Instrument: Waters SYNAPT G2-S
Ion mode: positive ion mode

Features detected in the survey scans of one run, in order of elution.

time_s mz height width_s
317 162.013 6.4e2 6
317 464.952 5.9e2 4
317 347.034 5.2e2 8
317 662.996 4.7e2 7
317 276.092 4.7e2 7
318 595.972 2.0e3 14
318 739.020 1.5e3 9
318 366.974 1.4e3 7
318 575.017 1.2e3 6
318 672.992 9.2e2 5
318 836.997 8.7e2 9
318 755.002 7.6e2 9
318 223.055 6.8e2 4
318 326.019 5.9e2 4
318 239.099 4.9e2 5
318 649.987 4.5e2 12
318 572.028 4.5e2 4
319 620.969 1.8e3 15
319 657.019 1.1e3 5
319 736.967 6.9e2 9
319 490.958 6.1e2 5
319 408.958 5.9e2 5
319 842.495 5.6e2 12
319 596.472 4.7e2 11
319 329.020 4.5e2 9
320 702.972 2.4e3 10
320 718.972 1.3e3 11
320 226.044 1.1e3 7
320 841.977 1.1e3 14
320 800.977 9.9e2 8
320 830.986 8.0e2 9
320 746.999 6.6e2 12
320 672.997 6.2e2 11
320 731.993 6.1e2 12
320 654.959 6.0e2 13
320 789.985 5.4e2 10
320 748.986 4.9e2 8
320 678.475 4.4e2 8
321 636.973 1.7e3 9
321 821.021 9.5e2 9
321 813.996 8.3e2 9
321 829.000 7.3e2 13
321 554.971 6.5e2 10
321 690.988 6.1e2 11
321 760.477 5.5e2 10
321 353.117 5.2e2 4
322 677.974 1.5e3 12
322 818.966 1.0e3 12
322 761.514 1.0e3 8
322 836.541 8.8e2 5
322 846.018 7.8e2 8
322 657.008 5.9e2 9
322 637.472 5.8e2 7
322 696.984 5.6e2 14
323 384.064 1.4e3 6
323 720.011 1.4e3 8
323 759.976 1.3e3 13
323 256.053 8.8e2 5
323 816.057 6.5e2 7
323 548.069 6.1e2 5
323 719.475 4.9e2 10
323 418.986 4.6e2 11
325 256.066 7.4e2 8
325 500.990 7.1e2 13
325 734.055 6.3e2 8
326 160.034 1.7e3 6
326 835.013 1.7e3 5
326 324.039 1.3e3 5
326 794.011 8.9e2 7
326 570.050 8.8e2 4
326 652.053 8.1e2 8
326 710.469 7.3e2 5
327 253.985 1.7e3 3
327 126.022 1.7e3 4
327 752.509 1.3e3 5
327 185.959 1.2e3 3
327 513.969 9.8e2 4
327 685.963 9.7e2 5
327 349.965 9.2e2 8
327 309.055 9.1e2 4
327 751.473 5.1e2 7
328 767.967 1.4e3 4
328 185.029 1.3e3 6
328 203.052 1.2e3 5
328 703.974 7.0e2 14
328 603.956 5.1e2 9
328 595.043 5.1e2 4
329 292.958 2.4e3 4
329 359.029 1.9e3 4
329 538.967 1.4e3 16
329 263.073 1.3e3 5
329 276.093 1.0e3 6
329 643.064 1.0e3 7
329 177.014 9.9e2 5
329 456.965 9.3e2 6
329 226.143 9.2e2 4
329 202.056 8.8e2 6
329 561.061 7.9e2 9
329 374.962 7.8e2 15
329 545.016 7.2e2 3
329 315.052 6.2e2 12
329 627.017 5.4e2 9
329 382.057 5.4e2 4
329 271.060 5.4e2 4
329 472.151 5.0e2 4
329 532.172 4.9e2 4
329 349.035 4.8e2 11
330 248.149 1.5e3 5
330 248.098 1.3e3 9
330 218.051 1.0e3 9
330 397.055 9.7e2 6
330 370.051 8.6e2 5
330 317.109 7.3e2 8
330 338.019 6.8e2 6
330 291.092 6.0e2 3
330 755.012 5.1e2 4
330 289.112 4.9e2 8
330 329.118 4.5e2 5
331 467.162 2.1e3 5
331 134.096 9.9e2 4
331 144.927 8.8e2 6
331 481.152 6.3e2 7
331 295.125 6.0e2 6
331 299.071 5.7e2 4
331 150.054 5.7e2 4
331 277.999 5.7e2 6
331 195.995 5.7e2 9
331 136.940 4.8e2 9
331 361.049 4.4e2 4
332 242.051 1.8e3 9
332 174.014 1.4e3 5
332 249.024 1.4e3 8
332 141.066 1.2e3 6
332 158.018 7.8e2 8
332 276.089 5.1e2 12
332 300.946 4.5e2 6
333 219.035 1.5e3 9
333 180.990 1.2e3 7
333 331.123 1.0e3 6
333 433.143 7.6e2 15
333 162.014 6.6e2 5
333 196.964 5.6e2 4
333 262.992 5.5e2 6
334 192.024 1.9e3 6
334 309.141 1.1e3 6
334 174.087 1.1e3 18
334 287.159 6.9e2 5
334 235.009 5.8e2 14
334 207.998 5.4e2 5
334 274.027 5.3e2 7
334 230.045 5.1e2 6
334 206.040 4.9e2 6
334 245.149 4.8e2 8
335 251.136 1.5e3 10
335 233.063 1.4e3 5
335 325.139 1.3e3 6
335 347.122 1.0e3 7
335 263.138 7.5e2 7
335 220.069 7.5e2 13
335 114.055 7.3e2 12
335 182.057 7.2e2 10
335 369.102 6.0e2 5
335 515.537 5.9e2 31
336 284.331 8.2e2 16
336 267.109 7.1e2 8
336 331.038 6.8e2 8
336 258.024 6.4e2 9
336 362.372 5.7e2 9
336 208.105 4.8e2 5
336 487.505 4.5e2 18
336 223.055 4.4e2 12
337 226.116 2.1e3 8
337 242.090 1.2e3 7
337 263.136 7.0e2 12
337 266.174 6.9e2 8
337 270.155 5.9e2 7
337 317.121 5.2e2 6
337 550.626 5.2e2 8
337 292.163 4.5e2 10
338 779.147 9.0e2 12
338 158.128 5.3e2 10
338 439.172 4.7e2 10
339 166.085 2.1e3 7
339 337.088 1.4e3 7
339 139.123 8.7e2 5
339 191.106 5.7e2 9
339 449.118 5.4e2 9
339 227.103 5.2e2 30
339 167.118 4.5e2 5
339 255.145 4.4e2 4
341 427.135 2.3e3 6
341 431.097 1.3e3 8
341 227.128 1.0e3 8
341 209.117 8.6e2 10
341 176.128 6.5e2 6
341 705.128 5.0e2 12
341 187.107 4.7e2 8
342 293.063 2.0e3 10
342 255.134 1.6e3 10
342 255.065 1.4e3 6
